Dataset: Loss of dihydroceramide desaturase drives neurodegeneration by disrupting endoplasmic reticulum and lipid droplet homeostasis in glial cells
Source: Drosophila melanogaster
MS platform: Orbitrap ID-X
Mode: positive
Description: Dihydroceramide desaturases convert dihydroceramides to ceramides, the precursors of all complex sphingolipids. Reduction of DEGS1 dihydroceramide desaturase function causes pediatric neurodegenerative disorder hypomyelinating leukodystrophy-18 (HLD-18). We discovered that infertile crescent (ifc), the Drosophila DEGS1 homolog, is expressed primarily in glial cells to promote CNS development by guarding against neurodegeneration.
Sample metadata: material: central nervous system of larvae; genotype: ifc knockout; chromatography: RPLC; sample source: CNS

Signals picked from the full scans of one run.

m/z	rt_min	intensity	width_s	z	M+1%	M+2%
610.577	15.59	3.9e4	14	-	-	-
960.473	15.60	4.9e4	9	1	57	-
893.545	15.60	5.5e4	11	-	-	-
522.597	15.61	2.2e5	13	1	45	-
864.640	15.62	2.4e5	5	-	-	-
787.566	15.62	6.2e4	5	-	-	-
752.543	15.62	4.6e4	8	-	-	-
923.486	15.62	4.1e4	6	-	-	-
661.493	15.62	3.9e4	54	-	-	-
722.506	15.62	3.9e4	9	-	-	-
418.881	15.62	5.1e4	6	-	-	-
886.622	15.62	5.0e4	6	-	-	-
396.899	15.63	4.2e4	7	-	-	-
865.644	15.64	1.0e5	6	-	-	-
718.538	15.65	1.2e5	8	-	-	-
518.404	15.65	4.0e4	7	-	-	-
1112.781	15.67	4.3e4	5	1	63	-
706.562	15.67	1.1e5	6	1	43	-
1034.797	15.67	1.0e5	4	1	55	-
876.531	15.67	5.5e4	7	-	-	-
1030.453	15.67	4.4e4	4	1	75	-
986.489	15.68	1.7e5	10	1	60	-
517.903	15.68	6.7e4	8	-	-	-
827.495	15.68	1.3e5	5	1	31	-
851.635	15.68	1.3e5	6	1	55	-
1008.470	15.68	1.2e5	5	1	44	-
461.273	15.68	7.1e4	4	-	-	-
936.567	15.68	5.2e4	17	-	-	-
651.568	15.68	5.0e4	9	-	-	-
478.438	15.68	4.9e4	16	-	-	-
1471.053	15.68	4.8e4	4	-	-	-
686.182	15.68	4.5e4	5	-	-	-
917.485	15.68	4.0e4	6	-	-	-
1151.778	15.68	3.9e4	2	-	-	-
848.474	15.69	9.0e4	6	-	-	-
719.541	15.69	5.8e4	8	-	-	-
576.466	15.70	2.4e5	1	1	44	-
618.513	15.70	1.2e5	1	-	-	-
841.659	15.70	9.3e4	5	1	31	-
789.503	15.70	7.1e4	2	-	-	-
